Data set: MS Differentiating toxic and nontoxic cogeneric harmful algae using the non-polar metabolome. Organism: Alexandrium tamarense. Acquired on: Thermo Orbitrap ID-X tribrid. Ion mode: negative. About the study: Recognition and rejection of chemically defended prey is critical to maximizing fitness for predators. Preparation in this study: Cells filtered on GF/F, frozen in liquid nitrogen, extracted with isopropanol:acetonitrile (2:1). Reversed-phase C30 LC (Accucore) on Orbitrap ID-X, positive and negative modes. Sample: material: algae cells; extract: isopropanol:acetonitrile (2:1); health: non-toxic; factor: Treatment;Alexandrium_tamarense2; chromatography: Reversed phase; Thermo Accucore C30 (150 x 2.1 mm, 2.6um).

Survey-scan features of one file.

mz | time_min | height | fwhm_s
807.483 | 3.20 | 5.4e5 | 3
1143.633 | 3.20 | 4.8e5 | 3
479.411 | 3.20 | 3.0e5 | 14
1590.025 | 3.20 | 2.4e5 | 2
789.483 | 3.20 | 1.9e5 | 4
858.574 | 3.20 | 1.7e5 | 3
1762.070 | 3.20 | 1.6e5 | 2
1635.065 | 3.21 | 3.3e5 | 3
1111.589 | 3.21 | 2.1e5 | 2
766.483 | 3.21 | 1.6e5 | 3
885.499 | 3.22 | 5.5e5 | 4
1689.110 | 3.22 | 5.2e5 | 3
877.216 | 3.22 | 3.5e5 | 4
997.592 | 3.22 | 2.0e5 | 3
1765.952 | 3.22 | 1.5e5 | 35
1915.199 | 3.23 | 5.5e5 | 3
931.688 | 3.23 | 3.2e5 | 8
1065.271 | 3.23 | 2.4e5 | 4
837.516 | 3.23 | 7.3e5 | 3
984.583 | 3.23 | 5.8e5 | 4
906.567 | 3.23 | 4.9e5 | 4
731.558 | 3.23 | 3.0e5 | 5
721.469 | 3.23 | 1.8e5 | 5
931.564 | 3.24 | 3.4e5 | 4
828.548 | 3.24 | 2.4e5 | 4
788.486 | 3.26 | 9.5e5 | 3
818.496 | 3.26 | 8.6e5 | 3
651.557 | 3.26 | 4.7e5 | 11
740.532 | 3.26 | 4.0e5 | 3
510.462 | 3.26 | 3.3e5 | 3
637.578 | 3.26 | 2.5e5 | 3
662.464 | 3.26 | 2.5e5 | 3
959.720 | 3.26 | 2.2e5 | 4
732.562 | 3.26 | 2.1e5 | 3
663.557 | 3.26 | 2.0e5 | 8
751.467 | 3.26 | 2.0e5 | 4
735.615 | 3.26 | 1.6e5 | 2
628.458 | 3.26 | 1.4e5 | 3
749.630 | 3.26 | 1.4e5 | 7
691.456 | 3.27 | 6.7e5 | 4
1688.161 | 3.27 | 6.7e5 | 3
523.474 | 3.27 | 6.2e5 | 3
935.514 | 3.27 | 4.3e5 | 6
581.397 | 3.27 | 2.5e5 | 3
707.583 | 3.27 | 2.0e5 | 11
649.541 | 3.27 | 1.9e5 | 8
691.588 | 3.27 | 1.9e5 | 9
493.463 | 3.27 | 1.6e5 | 11
667.552 | 3.27 | 1.4e5 | 9
662.476 | 3.27 | 1.3e5 | 3
721.599 | 3.27 | 1.3e5 | 13
686.477 | 3.28 | 9.3e5 | 4
839.498 | 3.28 | 9.1e5 | 6
753.472 | 3.28 | 5.6e5 | 6
772.491 | 3.28 | 2.0e5 | 4
565.483 | 3.28 | 1.9e5 | 12
932.692 | 3.29 | 2.4e5 | 9
680.591 | 3.29 | 2.0e5 | 5
523.438 | 3.29 | 1.6e5 | 8
738.449 | 3.29 | 1.4e5 | 7
756.542 | 3.29 | 1.3e5 | 2
673.468 | 3.30 | 4.9e5 | 3
743.511 | 3.30 | 4.8e5 | 4
1639.093 | 3.30 | 4.5e5 | 4
569.421 | 3.30 | 2.1e5 | 7
575.504 | 3.30 | 1.8e5 | 7
716.532 | 3.31 | 7.5e5 | 4
1422.993 | 3.31 | 6.0e5 | 3
806.535 | 3.31 | 3.1e5 | 5
985.519 | 3.32 | 8.6e5 | 6
884.551 | 3.32 | 6.9e5 | 5
779.487 | 3.32 | 6.2e5 | 4
607.530 | 3.32 | 4.6e5 | 12
649.468 | 3.32 | 4.5e5 | 4
831.538 | 3.32 | 3.5e5 | 4
999.534 | 3.32 | 3.2e5 | 4
1257.856 | 3.32 | 3.0e5 | 3
688.462 | 3.32 | 2.8e5 | 4
423.384 | 3.32 | 2.5e5 | 4
679.588 | 3.32 | 2.4e5 | 8
729.471 | 3.32 | 2.3e5 | 4
705.472 | 3.32 | 2.1e5 | 6
745.467 | 3.32 | 1.8e5 | 4
693.567 | 3.32 | 1.8e5 | 11
987.523 | 3.32 | 1.6e5 | 4
551.506 | 3.32 | 1.6e5 | 13
857.498 | 3.32 | 1.5e5 | 6
591.463 | 3.32 | 1.5e5 | 3
694.437 | 3.33 | 6.8e5 | 4
493.427 | 3.33 | 5.2e5 | 4
579.499 | 3.33 | 4.9e5 | 6
760.558 | 3.33 | 3.2e5 | 4
723.484 | 3.33 | 3.1e5 | 3
621.437 | 3.33 | 2.6e5 | 8
684.484 | 3.33 | 2.4e5 | 3
495.443 | 3.33 | 2.1e5 | 8
765.404 | 3.33 | 1.9e5 | 5
715.479 | 3.33 | 1.7e5 | 6
543.407 | 3.33 | 1.6e5 | 3
641.398 | 3.33 | 1.4e5 | 4
